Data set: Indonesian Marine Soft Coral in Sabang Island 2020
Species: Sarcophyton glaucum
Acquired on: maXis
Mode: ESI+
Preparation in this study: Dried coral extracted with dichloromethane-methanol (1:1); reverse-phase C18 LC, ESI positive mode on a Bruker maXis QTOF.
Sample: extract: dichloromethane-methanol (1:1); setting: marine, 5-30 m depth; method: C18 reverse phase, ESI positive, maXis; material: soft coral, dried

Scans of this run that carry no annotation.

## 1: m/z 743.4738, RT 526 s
743.4730 100
184.0548 30
491.2577 14
493.2744 11
492.2615 4
494.2778 4
309.2323 2
495.2879 2
490.2559 1

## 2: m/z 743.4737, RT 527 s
743.4727 100
184.0550 87
491.2592 15
493.2749 9
492.2631 4

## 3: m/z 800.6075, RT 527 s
800.6069 100
184.0549 35
104.0810 18
132.0792 8
185.0578 5
797.6236 2
798.6358 2
178.0888 1

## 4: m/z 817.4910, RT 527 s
817.4904 100
184.0555 78
759.5399 26
815.6277 23
814.6309 20
591.4963 19
603.5026 19
635.5298 14
277.1698 13
592.5009 11
760.5354 10
543.2870 10
658.4104 10
185.0583 10

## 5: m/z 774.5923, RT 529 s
184.0556 100
774.5923 46
104.0811 10
185.0582 7

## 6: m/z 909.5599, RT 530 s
909.5596 100
659.3635 5
660.3666 3
653.3073 3
104.0803 2
747.4984 1
313.2653 1
184.0558 1
654.3117 1
132.0800 1
907.5320 1
257.2128 1
769.4896 1
738.5485 1

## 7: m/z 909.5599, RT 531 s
909.5594 100
659.3632 7
653.3169 3
660.3658 3
747.5049 2
654.3201 1
313.2652 1
104.0809 1
661.3695 1
314.2649 1
748.5061 1
347.0834 1
497.3058 1

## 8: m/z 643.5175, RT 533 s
500.4800 100
518.4901 100
262.2406 60
519.4946 40
501.4831 38
280.2517 24
263.2444 13
520.5038 12
502.4925 10
264.2544 4
95.0580 4

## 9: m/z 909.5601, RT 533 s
909.5599 100
104.0792 7
659.3632 7
769.4902 7
770.4920 5
653.3193 4
132.0782 3
771.4888 3
184.0585 3
467.3433 3
851.5653 3
727.5914 3
738.5547 2
907.7712 2

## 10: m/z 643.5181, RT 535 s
518.4909 100
500.4800 99
262.2402 69
501.4839 38
519.4940 38
280.2520 26
263.2432 14
502.4875 8
520.4997 7
281.2556 5
334.3018 5
625.5081 5

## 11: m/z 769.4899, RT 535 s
769.4886 100
184.0551 52
493.2737 14
517.2752 13
625.5190 8
626.5207 6
518.2787 5
494.2771 3
185.0577 3

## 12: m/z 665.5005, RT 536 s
665.5001 100
558.4846 97
147.9918 91
540.4736 91
559.4885 41
541.4756 38
129.9796 18
538.5193 13
542.4788 8
560.4921 7
663.4644 5
300.2778 5
500.4824 4

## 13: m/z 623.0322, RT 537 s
623.0314 100
540.0036 84
477.9856 31
558.0151 28
475.9910 19
455.9829 17
393.9641 16
413.9699 11
415.9665 10
541.0089 10
331.9455 10
262.2398 10
351.9495 7
606.6193 5

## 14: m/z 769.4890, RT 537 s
184.0549 100
625.5174 20
769.4900 18
626.5245 11
185.0585 6
339.2798 4

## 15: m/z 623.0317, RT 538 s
623.0319 100
540.0040 82
477.9852 31
558.0155 25
393.9632 17
475.9898 16
455.9835 16
413.9709 12
262.2397 12
415.9664 11
541.0075 11
331.9449 10
351.9514 6
457.9808 5

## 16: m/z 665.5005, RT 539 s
558.4836 100
665.5002 97
147.9915 90
540.4719 84
541.4758 38
559.4880 34
129.9795 18
538.5169 9
560.4910 7
542.4820 5
539.5233 4

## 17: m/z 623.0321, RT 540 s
623.0309 100
540.0038 77
477.9867 27
558.0146 23
475.9899 16
393.9631 16
455.9834 15
262.2401 12
415.9675 11
413.9707 11
541.0058 8
331.9438 8
351.9514 6
289.9315 5

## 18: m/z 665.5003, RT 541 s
665.4988 100
558.4844 96
147.9918 95
540.4737 88
559.4868 38
541.4772 34
129.9792 20
538.5187 10
560.4918 8
542.4792 8
663.4655 5
148.9946 4

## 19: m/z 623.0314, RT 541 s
623.0322 100
540.0040 78
477.9853 29
558.0151 24
393.9644 17
475.9888 15
455.9836 14
413.9724 11
415.9663 11
331.9452 10
541.0050 8
262.2400 7
351.9516 7
289.9326 5

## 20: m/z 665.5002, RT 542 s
558.4844 100
665.4997 99
147.9918 94
540.4730 86
559.4874 40
541.4764 31
129.9796 22
663.4609 14
538.5186 11
560.4935 8
542.4808 6
539.5190 4

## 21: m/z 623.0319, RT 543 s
623.0316 100
540.0045 79
477.9855 29
558.0148 24
393.9639 16
475.9899 16
455.9824 13
541.0063 11
415.9681 10
413.9731 9
331.9450 8
262.2408 7
289.9317 6
351.9530 6

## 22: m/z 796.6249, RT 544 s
184.0551 100
794.5602 15
104.0810 14
796.6245 6
185.0578 6
132.0787 5

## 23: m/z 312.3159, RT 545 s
312.3159 100
268.2863 11
237.0957 3
111.0543 3
148.0657 3
310.3022 3
136.0602 3
161.0749 3
149.0744 2
222.2063 2
93.0404 2
135.1013 2
97.0585 2
164.9696 2

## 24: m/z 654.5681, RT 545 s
654.5681 100
339.2444 17
84.9995 16
340.2487 5
144.0806 4
219.1952 4
651.4681 3
398.3199 3
257.2325 2
333.1976 2
135.0949 2
147.0956 2
262.2409 2
123.0940 2

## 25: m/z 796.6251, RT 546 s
184.0551 100
104.0812 13
794.5605 12
185.0578 7
796.6237 6
132.0788 5

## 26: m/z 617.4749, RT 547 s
540.0043 100
617.4750 90
477.9852 36
558.0165 36
455.9824 25
615.4598 22
393.9637 21
475.9901 21
599.4641 16
331.9438 11
413.9718 11
415.9659 11
614.5228 10
457.9814 8

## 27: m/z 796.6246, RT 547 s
184.0551 100
104.0810 12
794.5611 10
185.0581 7
796.6251 6
132.0788 4

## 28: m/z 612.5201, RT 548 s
612.5195 100
297.1945 20
84.9998 16
610.5042 7
298.1986 5
195.1574 5
239.2208 4
177.1460 4
257.2343 4
295.1784 3
144.0801 3
95.0581 3
359.2152 2
357.1973 2

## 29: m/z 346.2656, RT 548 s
346.2652 100
133.0784 32
107.0596 28
105.0442 27
119.0596 27
149.1111 27
145.0787 26
159.0981 25
161.1111 24
304.2511 24
147.0951 23
135.0934 23
157.0809 21
344.2477 19

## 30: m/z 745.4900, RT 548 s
745.4888 100
184.0548 55
493.2739 23
428.3695 17
494.2778 6
185.0580 4
429.3698 4

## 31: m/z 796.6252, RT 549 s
184.0551 100
104.0808 8
794.5609 7
185.0584 7
796.6239 7

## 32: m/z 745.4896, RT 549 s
745.4886 100
184.0549 41
493.2753 24
428.3682 17
494.2776 6
429.3732 3
185.0580 2
495.2848 2

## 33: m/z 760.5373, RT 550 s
760.5360 100
184.0550 84
757.5712 7

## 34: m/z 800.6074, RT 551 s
800.6072 100
184.0550 84
104.0808 19
185.0584 10
132.0790 8
797.6299 6

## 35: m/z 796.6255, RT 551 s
184.0550 100
796.6248 8
104.0806 6
185.0585 6

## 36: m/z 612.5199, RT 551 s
612.5199 100
297.1954 22
85.0000 18
195.1564 9
298.1991 6
177.1440 6
144.0805 5
257.2335 4
610.5059 3
239.2229 3
97.0738 2
111.0911 1
196.1607 1
357.1903 1

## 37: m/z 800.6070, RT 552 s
800.6069 100
184.0550 97
104.0807 21
185.0580 12
132.0787 10
797.6270 7

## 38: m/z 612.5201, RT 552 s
612.5194 100
297.1948 24
84.9995 15
195.1575 7
177.1448 5
298.1980 4
257.2350 4
239.2240 3
144.0796 3
610.5051 2
109.0757 2
135.0928 2
196.1601 1
359.2125 1

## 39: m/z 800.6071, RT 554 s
800.6070 100
184.0550 92
104.0811 20
185.0580 12
132.0790 9
797.6271 7

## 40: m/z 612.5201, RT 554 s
612.5196 100
297.1953 24
84.9998 13
298.1989 6
177.1458 6
195.1566 6
239.2229 4
257.2340 3
144.0795 3
356.2716 2
610.5052 2
97.0743 2
135.0946 2
95.0595 2

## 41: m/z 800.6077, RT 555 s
800.6082 100
184.0551 95
104.0810 20
185.0586 13
132.0790 10
797.6292 7

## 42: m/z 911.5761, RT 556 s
911.5751 100
659.3622 6
655.3326 2
660.3666 2
313.2635 1
749.5194 1
656.3420 1
745.4924 1
104.0806 1
515.2534 1
314.2664 1

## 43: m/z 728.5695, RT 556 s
276.2568 100
313.2639 88
530.4915 23
277.2604 21
309.2326 18
314.2666 17
272.2459 16
259.2283 16
368.3085 14
548.5015 13
294.2686 12
531.4959 10
547.4697 10
549.5068 8

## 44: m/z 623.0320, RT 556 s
623.0319 100
540.0044 82
477.9859 29
558.0153 26
475.9903 18
393.9640 17
455.9838 14
413.9719 12
541.0072 10
415.9663 9
331.9454 9
351.9504 7
289.9314 6
457.9789 5

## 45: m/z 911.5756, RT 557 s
911.5757 100
659.3635 7
655.3283 2
660.3654 2
656.3346 1
749.5213 1
313.2650 1
515.2567 1
750.5231 1
497.3035 1
314.2673 1
104.0804 1
184.0555 1
661.3785 1

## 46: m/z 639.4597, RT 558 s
500.4806 100
518.4906 92
262.2400 55
639.4603 31
280.2513 23
501.4820 14
519.4947 13
579.4368 5
387.2444 4
263.2441 4
334.3025 4

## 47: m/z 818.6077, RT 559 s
759.5334 100
818.6055 73
184.0549 60
816.6014 52
760.5373 51
635.5367 33
146.9598 24
636.5441 16
104.0807 16
798.5905 16
763.5127 15
761.5369 14
613.5560 12
815.5909 11

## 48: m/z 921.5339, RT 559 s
625.2216 100
643.2316 44
626.2264 37
627.2207 33
645.2306 16
644.2330 16
921.5325 12
903.5258 12
628.2224 11
305.9697 11
415.1699 11
527.2988 11
642.2258 9
593.1949 8

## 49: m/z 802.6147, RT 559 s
800.6067 100
104.0810 18
802.6123 15
184.0546 9
132.0786 7

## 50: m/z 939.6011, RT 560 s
939.6021 100
937.5955 37
774.5504 36
775.5554 18
207.9822 8
665.2159 7
184.0540 6
681.5820 5
937.7466 4
771.5094 4
666.2267 3
937.6947 3
682.5851 3
879.5812 3

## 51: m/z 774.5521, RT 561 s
774.5521 100
184.0549 25
612.4976 2
185.0588 2
771.5087 2
772.6246 2
346.2639 1

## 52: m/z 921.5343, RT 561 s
625.2219 100
626.2261 45
643.2329 41
627.2216 36
644.2349 18
628.2231 14
921.5309 14
645.2308 13
903.5226 12
642.2225 11
305.9698 9
905.5284 6
904.5299 6
593.1932 6

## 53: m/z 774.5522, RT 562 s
774.5518 100
184.0551 23
612.4979 2
185.0595 2
772.6277 1
346.2625 1
771.5081 1

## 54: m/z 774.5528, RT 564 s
184.0550 100
774.5518 44
185.0583 6
772.6253 5

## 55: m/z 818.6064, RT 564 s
759.5320 100
818.6074 79
184.0554 58
760.5345 49
816.5988 42
635.5391 36
146.9600 23
104.0806 18
763.5195 18
613.5586 14
815.5862 14
761.5425 12
798.5950 12
636.5377 12

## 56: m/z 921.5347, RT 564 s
625.2217 100
626.2244 39
643.2317 37
627.2213 36
644.2327 21
645.2316 16
903.5217 12
305.9690 11
628.2264 9
921.5324 9
642.2243 8
904.5270 8
593.1943 7
905.5195 5

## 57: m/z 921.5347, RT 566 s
625.2205 100
626.2252 42
643.2318 41
627.2203 37
644.2336 17
645.2329 14
628.2235 12
921.5388 12
903.5270 11
305.9706 8
904.5226 8
642.2236 7
593.1952 6
905.5228 6

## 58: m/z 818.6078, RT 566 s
759.5323 100
818.6080 79
184.0549 63
760.5356 46
816.5980 45
635.5388 33
146.9604 32
104.0803 16
798.5933 15
636.5426 15
613.5542 13
761.5420 12
763.5107 12
815.5844 11

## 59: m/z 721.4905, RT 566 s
184.0555 100
721.4915 79
469.3103 15
719.4778 10
719.5288 9
185.0543 9
578.5624 7
718.5742 7
718.4882 7
577.5618 6
493.2765 6
104.0832 5
186.0597 5
470.3187 5

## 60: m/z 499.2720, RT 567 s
499.2711 100
497.3944 62
181.0285 3

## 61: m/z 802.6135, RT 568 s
800.6063 100
104.0808 18
802.6140 16
184.0546 11
132.0789 7

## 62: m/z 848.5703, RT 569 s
631.5302 100
184.0549 67
667.6031 54
305.2002 48
632.5330 40
663.5557 30
664.5588 26
668.6036 15
85.0734 15
665.5807 15
253.2776 15
309.3040 12
141.1413 12
169.1748 11

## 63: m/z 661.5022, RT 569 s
661.5001 100
659.4276 61
659.4833 52
658.4727 30
540.4706 15
601.4794 14
558.4827 14
147.9910 12
599.4655 11
598.4506 9
602.4850 9
533.5081 8
345.2313 7
405.2561 7

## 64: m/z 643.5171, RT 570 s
500.4797 100
518.4901 93
262.2402 64
501.4834 42
519.4943 36
280.2525 25
520.5037 15
502.4901 14
640.4622 14
263.2432 13
641.4693 13
264.2537 7
256.2495 5
625.5065 5

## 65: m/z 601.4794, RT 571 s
601.4797 100
599.4625 36
598.4520 14
345.2317 7
343.2177 5
342.2042 3

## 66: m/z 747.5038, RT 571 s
184.0547 100
747.5037 31
428.3684 9
185.0579 6
744.5891 5

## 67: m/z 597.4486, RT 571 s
597.4471 100
595.4345 22
341.1999 22
343.2136 16
345.2312 16
339.1830 5
344.2196 5
342.2027 4
578.5878 3
594.4169 2
125.0702 2
447.3409 2
594.4518 2
147.0976 2

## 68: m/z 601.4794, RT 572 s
601.4799 100
599.4626 15
345.2312 5
343.2158 3
598.4506 2
346.2343 1
344.2181 1

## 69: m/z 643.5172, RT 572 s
518.4901 100
500.4795 94
262.2400 73
501.4841 43
519.4931 41
280.2519 29
520.5049 20
502.4931 19
263.2433 17
641.4728 15
640.4589 13
264.2552 8
281.2537 6
256.2499 5

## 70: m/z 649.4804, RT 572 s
649.4804 100
647.4650 10
345.2304 6
503.4999 4
521.5131 4
646.4641 3
522.5169 2
264.2589 1
343.2180 1
586.4888 1
504.5031 1
85.0002 1
107.0620 1
265.2539 1

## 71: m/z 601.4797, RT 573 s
601.4798 100
599.4636 11
345.2322 7
343.2166 2
346.2342 1
598.4518 1
315.2177 1

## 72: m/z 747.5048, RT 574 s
747.5042 100
184.0551 32
497.3052 15
491.2592 6
498.3108 4
185.0592 3
744.5919 2
492.2637 2
313.2622 2
428.3678 1

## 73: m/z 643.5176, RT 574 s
518.4907 100
500.4796 98
262.2402 71
501.4837 42
519.4929 38
280.2515 31
641.4752 28
520.5041 27
502.4925 23
263.2426 15
264.2559 11
581.4551 10
640.4633 9
385.2296 8

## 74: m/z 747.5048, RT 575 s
747.5043 100
184.0550 28
497.3057 18
491.2591 8
498.3094 5
313.2632 2
492.2618 2
185.0579 2
744.5956 2
239.2232 1

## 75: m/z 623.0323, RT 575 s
623.0318 100
540.0040 81
477.9853 28
558.0151 25
393.9640 16
475.9894 16
455.9824 15
413.9705 9
541.0095 9
415.9662 9
331.9442 9
289.9317 6
351.9533 5
457.9798 5

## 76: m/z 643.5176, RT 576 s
518.4904 100
500.4808 100
262.2399 64
641.4751 48
501.4841 43
519.4949 35
520.5031 32
280.2520 32
502.4935 31
581.4538 17
264.2562 16
263.2435 13
640.4626 12
583.4682 10

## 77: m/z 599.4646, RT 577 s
599.4641 100
343.2163 11
597.4468 6
345.2318 3
344.2189 2
341.1999 2
273.1350 1
596.4402 1
315.1859 1

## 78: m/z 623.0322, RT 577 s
623.0322 100
540.0034 77
477.9852 28
558.0154 25
475.9897 17
393.9646 14
455.9845 13
413.9715 10
415.9664 10
541.0072 9
331.9449 8
351.9522 8
373.9557 4
457.9789 4

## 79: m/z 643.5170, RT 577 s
518.4897 100
500.4795 86
641.4749 85
262.2400 64
502.4948 44
501.4833 41
520.5039 41
519.4941 36
280.2515 33
264.2552 27
581.4496 21
640.4647 18
580.4395 15
263.2448 13

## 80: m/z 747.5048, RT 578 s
184.0552 100
747.5045 27
185.0587 7
744.5911 5

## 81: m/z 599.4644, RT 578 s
599.4641 100
343.2164 12
597.4459 10
345.2323 9
341.2000 4
344.2191 3
346.2350 2
273.1360 2
596.4308 2
342.2045 1
121.0761 1
145.0795 1
327.2177 1
133.0787 1

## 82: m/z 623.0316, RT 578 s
623.0313 100
540.0039 83
477.9853 31
558.0157 26
475.9894 16
455.9832 16
393.9637 16
413.9713 11
415.9657 10
541.0065 10
331.9442 9
351.9518 7
457.9790 5
289.9320 5

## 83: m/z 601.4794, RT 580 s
601.4796 100
599.4635 64
345.2321 15
343.2149 6
346.2359 3
598.4495 3

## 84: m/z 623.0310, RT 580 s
623.0318 100
540.0039 72
477.9857 24
558.0161 22
455.9841 14
393.9636 13
475.9886 13
415.9655 11
413.9712 9
541.0086 8
331.9454 8
351.9521 5
457.9794 5
289.9318 4

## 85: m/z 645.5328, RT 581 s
520.5061 100
502.4953 94
264.2563 76
518.4899 62
500.4804 59
643.4897 55
262.2406 42
503.4979 41
280.2512 41
521.5107 40
642.4809 33
583.4689 25
501.4835 23
519.4935 21

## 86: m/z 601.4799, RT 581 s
601.4796 100
599.4639 22
345.2315 17
346.2352 4
343.2158 3
598.4510 2

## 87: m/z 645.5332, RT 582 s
520.5058 100
502.4949 96
264.2560 74
643.4895 54
518.4897 46
500.4801 41
521.5107 39
280.2521 38
503.4991 38
262.2408 32
642.4786 24
501.4825 18
583.4671 18
519.4929 16

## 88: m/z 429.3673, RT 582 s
165.0711 100
191.0885 21
177.0721 19
163.0914 17
429.3671 15
205.1055 14
166.0745 13
149.0739 12
219.1214 10
175.0918 8
135.0580 6
177.1068 6
137.0738 5
201.1105 4

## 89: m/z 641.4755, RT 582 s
641.4742 100
520.5063 72
502.4958 67
500.4800 62
518.4897 58
264.2562 53
262.2404 41
280.2523 37
583.4698 28
639.4580 20
501.4834 20
581.4517 19
519.4947 14
387.2442 11

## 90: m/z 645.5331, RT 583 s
520.5063 100
502.4955 94
264.2561 79
643.4902 61
503.4996 40
280.2526 37
521.5094 37
518.4909 37
500.4786 32
262.2399 25
583.4671 18
642.4794 17
265.2590 16
519.4941 14

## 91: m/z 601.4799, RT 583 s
599.4637 100
601.4779 97
343.2152 20
345.2304 15
598.4516 12
